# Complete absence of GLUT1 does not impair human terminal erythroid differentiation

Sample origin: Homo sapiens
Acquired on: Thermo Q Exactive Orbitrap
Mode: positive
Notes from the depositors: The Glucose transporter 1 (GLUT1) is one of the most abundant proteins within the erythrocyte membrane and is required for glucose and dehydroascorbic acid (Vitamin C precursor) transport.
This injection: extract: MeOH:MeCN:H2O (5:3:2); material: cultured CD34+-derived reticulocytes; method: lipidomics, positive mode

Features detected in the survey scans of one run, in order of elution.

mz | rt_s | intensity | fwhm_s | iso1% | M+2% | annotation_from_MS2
308.090 | 12 | 8.6e6 | 3 | - | - |
239.106 | 14 | 1.6e8 | 4 | 8 | 4 |
261.088 | 14 | 9.8e7 | 5 | - | - |
241.154 | 14 | 1.4e7 | 5 | - | - |
164.930 | 15 | 7.8e6 | 12 | - | - |
220.909 | 15 | 7.0e6 | 5 | - | - |
272.794 | 15 | 5.9e6 | 3 | - | - |
222.906 | 15 | 4.4e6 | 5 | - | - |
357.002 | 15 | 3.5e6 | 5 | - | - |
414.960 | 15 | 2.8e6 | 3 | - | - |
416.957 | 15 | 2.0e6 | 3 | - | - |
472.919 | 15 | 2.0e6 | 3 | - | - |
278.868 | 15 | 1.8e6 | 3 | - | - |
358.999 | 15 | 1.6e6 | 5 | - | - |
202.180 | 15 | 1.3e6 | 5 | - | - |
354.780 | 15 | 9.9e5 | 5 | - | - |
244.079 | 15 | 9.8e5 | 5 | - | - |
356.776 | 15 | 9.6e5 | 5 | - | - |
291.071 | 15 | 7.9e5 | 5 | - | - |
430.935 | 15 | 7.5e5 | 7 | - | - |
302.829 | 15 | 7.4e5 | 6 | - | - |
298.818 | 15 | 6.8e5 | 6 | - | - |
205.068 | 15 | 5.9e5 | 5 | - | - |
173.030 | 15 | 3.6e5 | 6 | - | - |
164.029 | 15 | 2.7e5 | 5 | - | - |
244.954 | 16 | 2.0e7 | 7 | 5 | 33 |
236.883 | 16 | 5.9e6 | 5 | - | - |
238.880 | 16 | 4.1e6 | 5 | - | - |
219.026 | 16 | 3.2e6 | 5 | - | - |
252.857 | 16 | 2.4e6 | 5 | - | - |
460.845 | 16 | 2.2e6 | 5 | - | - |
261.130 | 16 | 2.2e6 | 5 | - | - |
436.800 | 16 | 2.1e6 | 5 | - | - |
384.915 | 16 | 2.0e6 | 6 | - | - |
458.848 | 16 | 1.9e6 | 5 | - | - |
254.854 | 16 | 1.9e6 | 5 | - | - |
444.871 | 16 | 1.8e6 | 5 | - | - |
442.874 | 16 | 1.8e6 | 5 | - | - |
434.803 | 16 | 1.6e6 | 5 | - | - |
420.826 | 16 | 1.6e6 | 5 | - | - |
376.845 | 16 | 1.4e6 | 4 | - | - |
296.839 | 16 | 1.3e6 | 5 | - | - |
217.105 | 16 | 1.3e6 | 5 | - | - |
302.912 | 16 | 1.3e6 | 5 | - | - |
378.842 | 16 | 1.3e6 | 4 | - | - |
452.774 | 16 | 1.3e6 | 4 | - | - |
318.886 | 16 | 1.2e6 | 5 | - | - |
386.912 | 16 | 1.2e6 | 6 | - | - |
238.862 | 16 | 1.1e6 | 8 | - | - |
162.951 | 16 | 1.1e6 | 6 | - | - |
207.014 | 16 | 1.1e6 | 7 | - | - |
277.104 | 16 | 1.0e6 | 8 | - | - |
296.821 | 16 | 9.8e5 | 6 | - | - |
360.871 | 16 | 9.7e5 | 5 | - | - |
450.777 | 16 | 9.1e5 | 4 | - | - |
362.868 | 16 | 8.6e5 | 5 | - | - |
304.909 | 16 | 8.5e5 | 5 | - | - |
320.883 | 16 | 8.4e5 | 5 | - | - |
305.157 | 16 | 8.3e5 | 5 | - | - |
534.777 | 16 | 8.2e5 | 4 | - | - |
526.874 | 16 | 8.1e5 | 5 | - | - |
462.842 | 16 | 7.7e5 | 5 | - | - |
394.816 | 16 | 7.2e5 | 4 | - | - |
134.019 | 16 | 6.3e5 | 7 | - | - |
392.819 | 16 | 6.2e5 | 6 | - | - |
372.976 | 16 | 6.1e5 | 6 | - | - |
480.990 | 16 | 5.8e5 | 6 | - | - |
222.085 | 16 | 5.2e5 | 5 | - | - |
372.751 | 16 | 5.2e5 | 4 | - | - |
304.826 | 16 | 4.8e5 | 6 | - | - |
135.003 | 16 | 4.6e5 | 6 | - | - |
496.964 | 16 | 4.6e5 | 5 | - | - |
430.709 | 16 | 4.1e5 | 6 | - | - |
482.987 | 16 | 3.7e5 | 6 | - | - |
299.043 | 17 | 2.4e7 | 7 | 8 | 9 |
260.928 | 17 | 1.6e7 | 6 | 4 | 38 |
315.017 | 17 | 4.0e6 | 6 | - | - |
482.892 | 17 | 2.5e6 | 6 | - | - |
400.889 | 17 | 2.1e6 | 6 | - | - |
466.919 | 17 | 2.1e6 | 6 | - | - |
484.889 | 17 | 1.8e6 | 6 | - | - |
263.136 | 17 | 1.7e6 | 4 | - | - |
402.886 | 17 | 1.5e6 | 6 | - | - |
326.957 | 17 | 1.4e6 | 6 | - | - |
468.915 | 17 | 1.3e6 | 6 | - | - |
476.819 | 17 | 1.2e6 | 5 | - | - |
548.922 | 17 | 1.2e6 | 5 | - | - |
474.822 | 17 | 1.1e6 | 5 | - | - |
416.863 | 17 | 1.1e6 | 5 | - | - |
540.851 | 17 | 1.1e6 | 5 | - | - |
542.848 | 17 | 9.8e5 | 5 | - | - |
423.031 | 17 | 9.4e5 | 7 | - | - |
418.860 | 17 | 8.9e5 | 5 | - | - |
251.136 | 17 | 8.9e5 | 6 | - | - |
268.163 | 17 | 8.6e5 | 4 | - | - |
280.092 | 17 | 8.6e5 | 7 | - | - |
439.005 | 17 | 7.9e5 | 6 | - | - |
279.110 | 17 | 7.6e5 | 4 | - | - |
624.852 | 17 | 7.3e5 | 4 | - | - |
556.825 | 17 | 7.0e5 | 4 | - | - |
558.822 | 17 | 6.8e5 | 5 | - | - |
550.918 | 17 | 6.8e5 | 5 | - | - |
505.034 | 17 | 6.7e5 | 6 | - | - |
225.034 | 17 | 6.4e5 | 8 | - | - |
317.015 | 17 | 6.3e5 | 5 | - | - |
318.803 | 17 | 6.1e5 | 7 | - | - |
640.825 | 17 | 5.8e5 | 4 | - | - |
320.800 | 17 | 4.7e5 | 6 | 97 | - |
328.954 | 17 | 4.5e5 | 7 | - | - |
240.859 | 17 | 4.2e5 | 8 | - | - |
178.925 | 17 | 4.1e5 | 6 | - | - |
246.867 | 17 | 4.0e5 | 8 | - | - |
334.860 | 17 | 4.0e5 | 4 | - | - |
492.792 | 17 | 3.8e5 | 5 | - | - |
486.887 | 17 | 3.8e5 | 5 | - | - |
502.860 | 17 | 3.6e5 | 5 | - | - |
441.002 | 17 | 3.6e5 | 5 | - | - |
149.993 | 17 | 3.3e5 | 6 | - | - |
268.998 | 18 | 6.8e7 | 6 | 7 | 1 |
433.004 | 18 | 1.8e7 | 6 | 11 | 2 |
448.978 | 18 | 1.5e7 | 6 | 10 | 7 |
515.007 | 18 | 1.3e7 | 6 | 12 | - |
530.981 | 18 | 1.0e7 | 6 | 13 | 9 |
351.001 | 18 | 9.0e6 | 6 | 10 | - |
276.902 | 18 | 7.3e6 | 6 | - | - |
597.010 | 18 | 5.3e6 | 6 | 15 | - |
424.933 | 18 | 5.3e6 | 5 | 7 | 37 |
612.984 | 18 | 5.2e6 | 5 | 16 | - |
506.937 | 18 | 5.1e6 | 5 | 10 | 36 |
546.955 | 18 | 4.8e6 | 5 | - | - |
408.960 | 18 | 4.7e6 | 6 | - | - |
180.904 | 18 | 4.6e6 | 11 | - | - |
365.073 | 18 | 4.5e6 | 5 | 12 | - |
490.963 | 18 | 4.3e6 | 5 | - | - |
278.899 | 18 | 3.5e6 | 6 | - | - |
588.940 | 18 | 3.1e6 | 5 | - | - |
522.911 | 18 | 3.0e6 | 5 | - | - |
679.013 | 18 | 2.8e6 | 5 | - | - |
447.076 | 18 | 2.8e6 | 5 | - | - |
292.875 | 18 | 2.7e6 | 5 | - | - |
694.987 | 18 | 2.5e6 | 5 | - | - |
572.966 | 18 | 2.5e6 | 5 | - | - |
440.908 | 18 | 2.5e6 | 5 | - | - |
381.046 | 18 | 2.3e6 | 5 | - | - |
196.878 | 18 | 2.2e6 | 10 | - | - |
670.942 | 18 | 2.0e6 | 4 | - | - |
463.050 | 18 | 2.0e6 | 5 | - | - |
604.913 | 18 | 2.0e6 | 4 | - | - |
564.895 | 18 | 1.7e6 | 5 | - | - |
776.988 | 18 | 1.5e6 | 7 | - | - |
686.916 | 18 | 1.5e6 | 4 | - | - |
492.959 | 18 | 1.5e6 | 5 | - | - |
410.957 | 18 | 1.5e6 | 6 | - | - |
498.866 | 18 | 1.5e6 | 5 | - | - |
761.015 | 18 | 1.4e6 | 5 | - | - |
529.079 | 18 | 1.4e6 | 5 | - | - |
654.968 | 18 | 1.4e6 | 5 | - | - |
342.931 | 18 | 1.4e6 | 5 | - | - |
752.945 | 18 | 1.3e6 | 4 | - | - |
294.873 | 18 | 1.3e6 | 5 | - | - |
442.905 | 18 | 1.3e6 | 5 | - | - |
566.893 | 18 | 1.2e6 | 5 | - | - |
646.898 | 18 | 1.2e6 | 5 | - | - |
500.863 | 18 | 1.2e6 | 5 | - | - |
524.908 | 18 | 1.1e6 | 5 | - | - |
590.937 | 18 | 1.1e6 | 4 | - | - |
538.885 | 18 | 1.1e6 | 4 | - | - |
580.869 | 18 | 1.1e6 | 5 | - | - |
768.919 | 18 | 9.8e5 | 4 | - | - |
662.872 | 18 | 9.8e5 | 5 | - | - |
284.009 | 18 | 9.4e5 | 5 | - | - |
792.963 | 18 | 8.8e5 | 4 | - | - |
298.025 | 18 | 8.8e5 | 5 | - | - |
736.971 | 18 | 8.7e5 | 4 | - | - |
582.867 | 18 | 8.3e5 | 5 | - | - |
606.912 | 18 | 8.3e5 | 4 | - | - |
620.887 | 18 | 8.2e5 | 4 | - | - |
648.896 | 18 | 8.0e5 | 5 | - | - |
843.018 | 18 | 7.6e5 | 4 | - | - |
326.873 | 18 | 7.5e5 | 6 | - | - |
834.947 | 18 | 7.3e5 | 4 | - | - |
693.085 | 18 | 7.2e5 | 4 | - | - |
672.940 | 18 | 7.1e5 | 4 | - | - |
456.881 | 18 | 7.0e5 | 4 | - | - |
728.901 | 18 | 7.0e5 | 5 | - | - |
630.924 | 18 | 6.9e5 | 5 | - | - |
574.963 | 18 | 6.8e5 | 5 | - | - |
850.922 | 18 | 6.8e5 | 4 | - | - |
358.904 | 18 | 6.6e5 | 5 | - | - |
521.008 | 18 | 6.0e5 | 5 | - | - |
313.998 | 18 | 5.9e5 | 4 | - | - |
702.890 | 18 | 5.8e5 | 4 | - | - |
299.983 | 18 | 5.6e5 | 4 | - | - |
344.928 | 18 | 5.5e5 | 5 | - | - |
540.882 | 18 | 5.3e5 | 4 | - | - |
516.837 | 18 | 5.1e5 | 4 | - | - |
458.879 | 18 | 4.9e5 | 4 | - | - |
603.011 | 18 | 4.9e5 | 4 | - | - |
280.897 | 18 | 4.8e5 | 4 | - | - |
344.844 | 18 | 4.5e5 | 5 | - | - |
262.841 | 18 | 4.3e5 | 6 | - | - |
158.922 | 18 | 4.1e5 | 11 | - | - |
360.901 | 18 | 3.4e5 | 4 | - | - |
454.979 | 18 | 3.3e5 | 6 | - | - |
484.871 | 18 | 3.0e5 | 5 | - | - |
198.876 | 18 | 3.0e5 | 8 | - | - |
320.865 | 18 | 2.9e5 | 5 | - | - |
241.008 | 18 | 2.7e5 | 5 | - | - |
328.870 | 18 | 2.6e5 | 5 | - | - |
360.818 | 18 | 2.3e5 | 6 | - | - |
284.972 | 19 | 4.1e7 | 6 | 7 | 7 |
186.995 | 19 | 2.5e7 | 7 | 4 | - |
202.969 | 19 | 1.3e7 | 7 | 4 | 8 |
300.946 | 19 | 1.0e7 | 5 | 7 | 14 |
366.975 | 19 | 9.1e6 | 6 | 10 | 7 |
464.952 | 19 | 6.5e6 | 5 | 11 | 16 |
136.940 | 19 | 6.0e6 | 6 | - | - |
218.943 | 19 | 5.0e6 | 5 | - | - |
382.949 | 19 | 4.0e6 | 5 | - | - |
628.958 | 19 | 2.5e6 | 5 | - | - |
316.920 | 19 | 1.7e6 | 5 | - | - |
142.948 | 19 | 1.6e6 | 14 | - | - |
366.892 | 19 | 1.4e6 | 5 | - | - |
480.926 | 19 | 1.4e6 | 5 | - | - |
710.960 | 19 | 1.4e6 | 5 | - | - |
350.918 | 19 | 1.3e6 | 5 | - | - |
562.929 | 19 | 1.3e6 | 5 | - | - |
138.938 | 19 | 1.0e6 | 5 | - | - |
342.847 | 19 | 9.6e5 | 6 | - | - |
292.959 | 19 | 8.8e5 | 4 | - | - |
398.923 | 19 | 8.2e5 | 5 | - | - |
144.927 | 19 | 8.1e5 | 5 | - | - |
308.933 | 19 | 7.3e5 | 4 | - | - |
246.933 | 19 | 7.0e5 | 7 | - | - |
262.907 | 19 | 6.8e5 | 7 | - | - |
220.941 | 19 | 6.7e5 | 5 | - | - |
226.988 | 19 | 6.1e5 | 4 | - | - |
358.821 | 19 | 6.0e5 | 5 | - | - |
382.865 | 19 | 5.9e5 | 5 | - | - |
344.910 | 19 | 5.8e5 | 5 | - | - |
146.019 | 19 | 5.5e5 | 7 | - | - |
128.953 | 19 | 5.1e5 | 5 | - | - |
242.962 | 19 | 4.8e5 | 5 | - | - |
234.917 | 19 | 4.7e5 | 4 | - | - |
160.901 | 19 | 4.6e5 | 5 | - | - |
212.852 | 19 | 4.3e5 | 7 | - | - |
182.902 | 19 | 4.2e5 | 10 | - | - |
328.936 | 19 | 4.0e5 | 5 | - | - |
354.894 | 19 | 3.6e5 | 9 | - | - |
492.941 | 19 | 3.1e5 | 4 | - | - |
360.884 | 19 | 3.0e5 | 4 | - | - |
316.212 | 19 | 2.7e5 | 4 | - | - |
336.774 | 19 | 2.2e5 | 5 | - | - |
332.912 | 21 | 5.2e5 | 10 | - | - |
370.868 | 21 | 3.6e5 | 7 | - | - |
310.930 | 22 | 7.8e5 | 12 | - | - |
485.358 | 22 | 6.5e5 | 5 | 25 | - |
523.314 | 22 | 4.3e5 | 5 | - | - |
326.904 | 22 | 4.0e5 | 10 | - | - |
348.886 | 22 | 3.8e5 | 7 | - | - |
411.296 | 22 | 3.5e5 | 11 | - | - |
247.004 | 22 | 2.3e5 | 36 | - | - |
344.984 | 22 | 2.2e5 | 35 | - | - |
379.130 | 22 | 1.9e5 | 11 | - | - |
329.007 | 22 | 1.9e5 | 32 | - | - |
283.019 | 22 | 1.8e5 | 9 | - | - |
174.896 | 22 | 1.7e5 | 5 | - | - |
288.948 | 23 | 1.0e6 | 15 | - | - |
311.185 | 23 | 6.5e5 | 4 | - | - |
507.340 | 23 | 2.4e5 | 5 | - | - |
355.149 | 23 | 2.2e5 | 5 | - | - |
529.986 | 23 | 1.9e5 | 13 | - | - |
344.059 | 23 | 1.8e5 | 9 | - | - |
304.922 | 23 | 1.8e5 | 11 | - | - |
397.141 | 23 | 1.6e5 | 15 | - | - |
450.018 | 23 | 1.6e5 | 10 | - | - |
615.179 | 24 | 3.2e6 | 4 | 38 | 7 |
282.204 | 24 | 1.3e6 | 4 | - | - |
298.178 | 24 | 9.9e5 | 4 | - | - |
228.196 | 24 | 4.4e5 | 5 | - | - |
697.182 | 24 | 2.3e5 | 4 | - | - |
339.154 | 26 | 1.3e6 | 4 | 18 | - |
355.128 | 26 | 7.3e5 | 4 | - | - |
508.003 | 26 | 2.9e5 | 32 | 13 | - |
421.157 | 26 | 2.9e5 | 4 | - | - |
428.036 | 26 | 1.9e5 | 32 | - | - |
266.966 | 27 | 9.5e5 | 36 | - | - |
156.042 | 27 | 3.3e5 | 21 | - | - |
188.201 | 28 | 2.5e5 | 4 | - | - |
467.204 | 30 | 4.9e5 | 5 | - | - |
451.230 | 30 | 2.0e5 | 5 | - | - |
225.148 | 32 | 1.2e6 | 4 | 14 | - |
425.136 | 32 | 2.9e5 | 5 | - | - |
247.130 | 32 | 2.6e5 | 4 | - | - |
445.233 | 32 | 2.5e5 | 5 | - | - |
434.780 | 33 | 2.5e5 | 8 | 56 | - |
259.169 | 33 | 2.0e5 | 5 | - | - |
140.104 | 33 | 1.8e5 | 147 | - | - |
430.243 | 35 | 1.7e5 | 4 | - | - |
301.177 | 37 | 4.2e5 | 5 | - | - |
599.390 | 37 | 3.7e5 | 5 | - | - |
323.159 | 39 | 6.8e6 | 5 | 18 | - |
339.133 | 39 | 3.5e6 | 5 | 18 | - |
296.222 | 39 | 1.8e6 | 5 | 19 | - |
405.162 | 39 | 1.7e6 | 5 | 20 | - |
421.136 | 39 | 1.0e6 | 5 | 20 | - |
487.165 | 39 | 7.0e5 | 5 | - | - |
355.107 | 39 | 5.5e5 | 5 | - | - |
317.151 | 39 | 5.3e5 | 5 | - | - |
503.139 | 39 | 4.5e5 | 5 | - | - |
569.168 | 39 | 2.1e5 | 5 | - | - |
437.110 | 39 | 1.9e5 | 5 | - | - |
599.390 | 43 | 5.3e5 | 5 | 36 | - |
473.264 | 43 | 4.1e5 | 5 | 32 | - |
453.167 | 43 | 3.2e5 | 7 | - | - |
259.169 | 45 | 3.4e5 | 7 | 16 | - |
195.102 | 45 | 3.1e5 | 5 | - | - |
167.070 | 45 | 1.6e5 | 5 | - | - |
257.233 | 45 | 1.6e5 | 30 | - | - |
435.214 | 46 | 4.7e6 | 5 | 24 | 6 |
267.122 | 46 | 4.4e6 | 5 | 15 | 3 |
341.196 | 46 | 2.1e6 | 5 | 20 | - | C18H29O6+
419.240 | 46 | 1.7e6 | 5 | 25 | - |
285.133 | 46 | 1.5e6 | 5 | 15 | - |
414.284 | 46 | 1.5e6 | 5 | 25 | - |
397.258 | 46 | 1.3e6 | 5 | 25 | - |
158.165 | 46 | 1.1e6 | 49 | 9 | - | C8H20N3+
323.185 | 46 | 9.8e5 | 5 | 19 | - |
343.295 | 48 | 1.8e5 | 4 | - | - |
384.772 | 49 | 3.6e5 | 8 | 44 | - |
768.536 | 49 | 2.8e5 | 14 | 49 | 12 |
301.285 | 54 | 3.4e5 | 4 | - | - |
274.274 | 56 | 3.1e5 | 5 | - | - |
225.108 | 56 | 2.0e5 | 87 | 12 | 17 |
200.237 | 57 | 8.5e5 | 7 | 14 | - |
270.315 | 61 | 1.7e5 | 8 | 19 | - |
249.205 | 62 | 5.3e5 | 31 | 14 | - |
253.264 | 63 | 3.5e5 | 5 | 18 | - |
214.253 | 65 | 3.9e6 | 6 | 15 | 1 |
223.063 | 66 | 4.0e5 | 5 | - | - |
165.051 | 66 | 3.6e5 | 79 | 5 | - |
234.052 | 66 | 1.6e5 | 51 | - | - |
297.082 | 66 | 1.6e5 | 5 | - | - |
304.299 | 67 | 2.7e7 | 5 | 23 | 2 | C21H38N [M]+
227.223 | 67 | 6.7e6 | 44 | 13 | 1 | C12H27N4+
230.248 | 67 | 6.8e5 | 5 | 15 | - |
293.174 | 67 | 3.8e5 | 5 | 22 | - |
200.059 | 67 | 3.4e5 | 181 | 10 | - |
181.028 | 67 | 3.3e5 | 83 | 7 | - |
184.082 | 69 | 6.4e5 | 109 | 4 | 15 |
199.999 | 69 | 4.0e5 | 125 | 7 | - |
288.290 | 70 | 1.8e5 | 4 | - | - |
378.240 | 74 | 4.7e5 | 10 | 20 | - |
546.283 | 74 | 1.6e5 | 7 | - | - |
572.437 | 75 | 1.8e5 | 5 | - | - |
484.384 | 76 | 2.6e5 | 4 | - | - |
528.411 | 76 | 2.0e5 | 4 | - | - |
256.300 | 78 | 1.7e6 | 5 | 18 | - | C17H38N+
149.023 | 78 | 6.2e5 | 82 | - | - | C8H5O3+
371.327 | 78 | 3.6e5 | 5 | - | - | C21H43N2O3+
301.141 | 78 | 3.3e5 | 8 | 17 | - |
440.358 | 78 | 2.7e5 | 4 | - | - |
267.172 | 78 | 1.6e5 | 7 | - | - |
337.273 | 79 | 1.9e5 | 4 | - | - |
244.139 | 80 | 2.9e5 | 126 | - | - |
396.332 | 80 | 2.1e5 | 4 | - | - |
399.250 | 82 | 3.8e5 | 5 | - | - | C18H40O7P+
882.568 | 83 | 6.3e5 | 5 | 59 | 15 |
298.347 | 84 | 6.8e5 | 5 | 19 | - |
228.268 | 86 | 2.0e6 | 5 | 16 | - |
541.352 | 86 | 3.5e5 | 4 | - | - |
355.303 | 87 | 2.0e5 | 8 | 22 | - |
380.256 | 88 | 3.8e6 | 9 | 20 | 2 | SPBP 18:1;O2, C18H38NO5P [M+H]+
264.268 | 88 | 8.5e5 | 8 | 16 | - |
424.342 | 88 | 8.0e5 | 4 | - | - | C25H46NO4+
498.400 | 88 | 6.1e5 | 4 | - | - |
402.238 | 88 | 2.6e5 | 8 | 17 | - |
362.245 | 88 | 2.6e5 | 9 | 22 | - |
299.258 | 88 | 2.5e5 | 10 | 18 | - |
544.339 | 89 | 6.0e5 | 7 | 31 | - | LPC 20:4, C28H50NO7P [M+H]+
332.331 | 91 | 7.0e6 | 5 | 25 | 3 | C23H42N [M]+
454.373 | 91 | 5.8e5 | 4 | - | - |
297.082 | 91 | 3.3e5 | 7 | - | - |
223.064 | 91 | 2.6e5 | 5 | - | - |
242.284 | 92 | 5.7e6 | 7 | 17 | 1 | C16H36N+
410.347 | 92 | 5.2e5 | 5 | - | - |
339.289 | 92 | 2.5e5 | 5 | 21 | - | C21H39O3+
541.351 | 92 | 2.0e5 | 5 | - | - |
502.293 | 93 | 2.7e6 | 8 | 28 | - |
520.340 | 93 | 2.4e6 | 5 | 30 | 5 |
349.295 | 93 | 3.7e5 | 5 | - | - |
526.361 | 93 | 2.1e5 | 10 | 69 | - |
258.279 | 95 | 1.7e6 | 5 | 17 | - |
281.295 | 96 | 9.3e5 | 4 | 19 | - |
382.271 | 96 | 4.3e5 | 12 | 20 | - |
600.468 | 96 | 3.1e5 | 5 | 35 | - |
644.494 | 96 | 2.1e5 | 5 | - | - |
478.293 | 96 | 1.9e5 | 7 | - | - |
400.342 | 97 | 2.3e6 | 5 | - | - | C23H46NO4+
556.442 | 97 | 3.2e5 | 5 | 33 | - |
